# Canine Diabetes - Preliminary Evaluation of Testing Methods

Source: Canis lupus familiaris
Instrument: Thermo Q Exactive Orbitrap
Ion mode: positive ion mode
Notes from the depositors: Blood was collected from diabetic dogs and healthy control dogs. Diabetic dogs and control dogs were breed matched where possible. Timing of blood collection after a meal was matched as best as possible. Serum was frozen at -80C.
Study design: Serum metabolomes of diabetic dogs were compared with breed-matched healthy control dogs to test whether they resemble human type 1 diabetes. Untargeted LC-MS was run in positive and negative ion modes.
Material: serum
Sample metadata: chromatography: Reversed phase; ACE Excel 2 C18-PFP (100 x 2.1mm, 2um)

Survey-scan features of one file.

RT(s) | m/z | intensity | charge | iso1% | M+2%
511 | 127.526 | 5.4e5 | - | - | -
511 | 254.047 | 2.8e5 | 1 | 11 | -
511 | 211.096 | 1.8e5 | 1 | 14 | -
511 | 141.532 | 1.8e5 | - | - | -
511 | 228.990 | 1.7e5 | - | - | -
511 | 257.007 | 1.6e5 | - | - | -
511 | 116.034 | 7.3e5 | 1 | 5 | -
511 | 129.007 | 7.2e5 | - | - | -
511 | 88.039 | 5.6e5 | - | - | -
511 | 160.024 | 5.5e5 | - | - | -
511 | 197.008 | 4.8e5 | 1 | 6 | -
511 | 213.018 | 3.2e5 | - | - | -
511 | 313.070 | 2.7e5 | 1 | 14 | -
511 | 256.078 | 2.6e5 | 1 | 11 | -
511 | 74.023 | 1.7e5 | - | - | -
511 | 318.049 | 1.6e5 | - | - | -
511 | 170.034 | 4.5e5 | 2 | 11 | -
511 | 115.075 | 1.8e5 | - | - | -
511 | 184.144 | 4.2e5 | 1 | 8 | -
511 | 306.190 | 1.9e5 | 1 | 17 | -
511 | 283.115 | 3.9e5 | 1 | 13 | -
512 | 302.113 | 3.2e5 | 1 | 16 | -
512 | 83.517 | 2.6e5 | - | - | -
512 | 89.507 | 1.3e6 | - | - | -
512 | 82.022 | 6.7e5 | - | - | -
512 | 111.537 | 5.3e5 | - | - | -
513 | 89.507 | 1.2e6 | - | - | -
513 | 102.062 | 2.4e5 | - | - | -
514 | 148.052 | 1.0e6 | - | - | -
514 | 168.565 | 1.9e5 | - | - | -
514 | 157.086 | 3.8e5 | 1 | 10 | -
514 | 175.096 | 1.9e5 | - | - | -
514 | 79.018 | 3.5e5 | - | - | -
514 | 83.517 | 2.1e5 | - | - | -
515 | 79.018 | 3.3e5 | - | - | -
515 | 89.507 | 1.3e6 | - | - | -
515 | 90.507 | 2.0e5 | - | - | -
515 | 83.517 | 2.3e5 | - | - | -
515 | 77.999 | 1.7e5 | - | - | -
516 | 263.105 | 4.4e5 | 1 | 13 | 15
516 | 79.018 | 3.4e5 | - | - | -
516 | 313.161 | 1.6e5 | - | - | -
516 | 82.022 | 6.2e5 | - | - | -
517 | 89.507 | 1.3e6 | - | - | -
517 | 279.170 | 2.2e5 | 1 | 14 | -
517 | 79.018 | 3.5e5 | - | - | -
518 | 95.044 | 2.4e5 | - | - | -
518 | 90.507 | 2.1e5 | - | - | -
518 | 363.237 | 2.9e5 | 1 | 15 | -
518 | 186.018 | 1.8e5 | - | - | -
519 | 271.115 | 4.2e5 | 1 | 12 | -
519 | 82.022 | 5.6e5 | - | - | -
520 | 194.081 | 3.5e5 | - | - | -
520 | 83.517 | 2.1e5 | - | - | -
520 | 157.544 | 1.6e5 | - | - | -
520 | 89.507 | 1.3e6 | - | - | -
520 | 82.022 | 6.5e5 | - | - | -
521 | 189.065 | 1.2e6 | 1 | 8 | 3
521 | 139.052 | 6.5e5 | - | - | -
521 | 79.018 | 3.4e5 | - | - | -
521 | 329.156 | 2.8e5 | 1 | 17 | -
521 | 83.517 | 2.2e5 | - | - | -
521 | 89.507 | 1.3e6 | - | - | -
521 | 164.558 | 2.3e5 | - | - | -
521 | 77.999 | 1.6e5 | - | - | -
522 | 283.115 | 2.2e5 | - | - | -
522 | 363.237 | 6.9e5 | 1 | 22 | -
522 | 201.123 | 2.5e5 | - | - | -
523 | 221.609 | 3.5e5 | 2 | 23 | -
523 | 102.006 | 2.8e5 | - | - | -
523 | 241.104 | 3.2e5 | 1 | 9 | -
523 | 79.018 | 3.1e5 | - | - | -
523 | 83.517 | 2.2e5 | - | - | -
524 | 89.507 | 1.3e6 | - | - | -
524 | 169.086 | 2.8e5 | 1 | 9 | -
524 | 90.507 | 2.0e5 | - | - | -
525 | 82.022 | 5.7e5 | - | - | -
526 | 89.507 | 1.3e6 | - | - | -
526 | 297.090 | 2.2e5 | 1 | 17 | -
526 | 208.190 | 4.5e5 | 1 | 10 | -
526 | 121.557 | 2.8e5 | - | - | -
526 | 130.086 | 2.4e5 | - | - | -
526 | 400.290 | 1.8e5 | 1 | 23 | -
526 | 111.080 | 1.7e5 | - | - | -
526 | 89.060 | 6.2e5 | 1 | 6 | -
526 | 164.552 | 3.0e5 | 2 | 23 | -
526 | 142.122 | 2.9e5 | - | - | -
526 | 194.175 | 1.8e5 | - | - | -
526 | 142.572 | 1.8e5 | - | - | -
526 | 130.562 | 3.6e5 | - | - | -
526 | 144.039 | 2.8e5 | - | - | -
526 | 247.084 | 1.7e5 | - | - | -
526 | 84.064 | 3.4e5 | - | - | -
526 | 166.086 | 1.9e5 | - | - | -
527 | 102.532 | 6.8e5 | - | - | -
527 | 82.022 | 6.2e5 | - | - | -
527 | 79.018 | 3.4e5 | - | - | -
527 | 90.507 | 2.1e5 | - | - | -
528 | 82.022 | 6.6e5 | - | - | -
529 | 130.065 | 2.8e5 | - | - | -
529 | 90.507 | 1.8e5 | - | - | -
529 | 329.156 | 3.0e5 | 1 | 19 | -
530 | 139.018 | 8.1e5 | 1 | 7 | -
530 | 83.517 | 2.3e5 | - | - | -
530 | 97.514 | 3.4e5 | - | - | -
530 | 83.517 | 2.4e5 | - | - | -
531 | 90.507 | 2.1e5 | - | - | -
531 | 79.018 | 3.3e5 | - | - | -
531 | 251.125 | 1.6e5 | 1 | 12 | -
532 | 82.022 | 6.5e5 | - | - | -
532 | 179.063 | 2.7e5 | 1 | 12 | -
532 | 177.049 | 6.7e5 | 2 | 22 | -
532 | 156.536 | 4.5e5 | 2 | 16 | -
532 | 130.065 | 3.4e5 | - | - | -
533 | 283.007 | 4.6e5 | 1 | 13 | 88
533 | 185.023 | 3.9e5 | - | - | -
533 | 245.138 | 2.7e5 | 1 | 15 | 13
533 | 171.564 | 1.7e5 | - | - | -
533 | 88.076 | 2.6e5 | - | - | -
533 | 90.507 | 2.1e5 | - | - | -
533 | 102.006 | 2.9e5 | - | - | -
534 | 83.517 | 2.3e5 | - | - | -
534 | 99.014 | 2.7e5 | - | - | -
534 | 95.044 | 2.7e5 | - | - | -
534 | 319.110 | 1.7e5 | 1 | 19 | -
535 | 217.107 | 5.0e5 | 1 | 12 | -
535 | 234.133 | 1.6e5 | - | - | -
535 | 271.115 | 4.7e5 | 1 | 15 | -
535 | 95.044 | 2.3e5 | - | - | -
536 | 363.237 | 2.0e5 | 1 | 19 | -
536 | 253.177 | 2.1e5 | 1 | 16 | -
536 | 79.018 | 3.1e5 | - | - | -
536 | 95.044 | 2.4e5 | - | - | -
536 | 280.175 | 1.7e5 | - | - | -
537 | 285.130 | 2.6e5 | - | - | -
537 | 309.226 | 2.5e5 | - | - | -
537 | 331.208 | 2.4e5 | - | - | -
537 | 365.120 | 1.7e5 | 1 | 20 | -
538 | 153.054 | 5.0e5 | 1 | 10 | -
538 | 129.127 | 2.5e5 | 1 | 13 | -
538 | 99.014 | 2.6e5 | - | - | -
538 | 89.507 | 1.3e6 | - | - | -
540 | 363.237 | 2.4e5 | 1 | 20 | -
540 | 95.044 | 2.5e5 | - | - | -
541 | 82.022 | 6.4e5 | - | - | -
541 | 221.609 | 4.3e5 | 2 | 23 | -
541 | 345.226 | 3.4e5 | 1 | 19 | -
541 | 89.507 | 1.3e6 | - | - | -
541 | 95.044 | 2.4e5 | - | - | -
541 | 73.532 | 1.7e5 | - | - | -
541 | 207.159 | 5.2e5 | 1 | 13 | -
541 | 229.141 | 3.5e5 | 1 | 13 | -
541 | 224.185 | 3.1e5 | 1 | 12 | -
541 | 193.973 | 1.7e5 | - | - | -
542 | 90.507 | 2.3e5 | - | - | -
543 | 329.156 | 2.3e5 | 1 | 18 | -
543 | 380.263 | 1.7e5 | 1 | 24 | -
543 | 88.076 | 2.4e5 | - | - | -
543 | 82.537 | 4.1e5 | - | - | -
543 | 133.088 | 2.6e5 | - | - | -
544 | 202.122 | 1.0e6 | 1 | 15 | -
544 | 82.022 | 6.8e5 | - | - | -
544 | 83.517 | 2.4e5 | - | - | -
544 | 102.007 | 2.9e5 | - | - | -
545 | 95.044 | 2.6e5 | - | - | -
545 | 88.076 | 2.4e5 | - | - | -
545 | 98.013 | 2.0e5 | - | - | -
545 | 82.022 | 6.4e5 | - | - | -
545 | 79.018 | 3.1e5 | - | - | -
545 | 83.517 | 2.2e5 | - | - | -
545 | 90.507 | 1.9e5 | - | - | -
546 | 363.237 | 2.0e5 | 1 | 18 | -
546 | 82.022 | 6.3e5 | - | - | -
546 | 208.096 | 4.6e5 | 1 | 13 | -
546 | 90.507 | 2.2e5 | - | - | -
546 | 83.517 | 2.2e5 | - | - | -
546 | 230.078 | 1.8e5 | - | - | -
548 | 79.018 | 2.9e5 | - | - | -
548 | 329.156 | 2.2e5 | 1 | 15 | -
549 | 102.007 | 3.1e5 | - | - | -
549 | 233.091 | 4.5e5 | 1 | 19 | -
549 | 83.517 | 2.7e5 | - | - | -
549 | 90.507 | 2.4e5 | - | - | -
549 | 79.018 | 2.7e5 | - | - | -
549 | 182.081 | 2.5e5 | 1 | 11 | -
550 | 95.044 | 2.6e5 | - | - | -
550 | 82.022 | 6.7e5 | - | - | -
550 | 221.128 | 2.6e5 | 1 | 15 | -
550 | 177.127 | 2.5e5 | 1 | 14 | -
551 | 90.507 | 2.3e5 | - | - | -
551 | 82.537 | 3.8e5 | - | - | -
551 | 199.130 | 2.0e5 | - | - | -
551 | 184.057 | 2.9e5 | 2 | 15 | -
551 | 77.999 | 1.6e5 | - | - | -
552 | 95.044 | 2.6e5 | - | - | -
552 | 202.143 | 6.1e5 | 1 | 10 | -
552 | 208.130 | 1.9e5 | - | - | -
552 | 79.018 | 2.7e5 | - | - | -
552 | 90.507 | 2.1e5 | - | - | -
553 | 171.101 | 6.0e5 | 1 | 10 | -
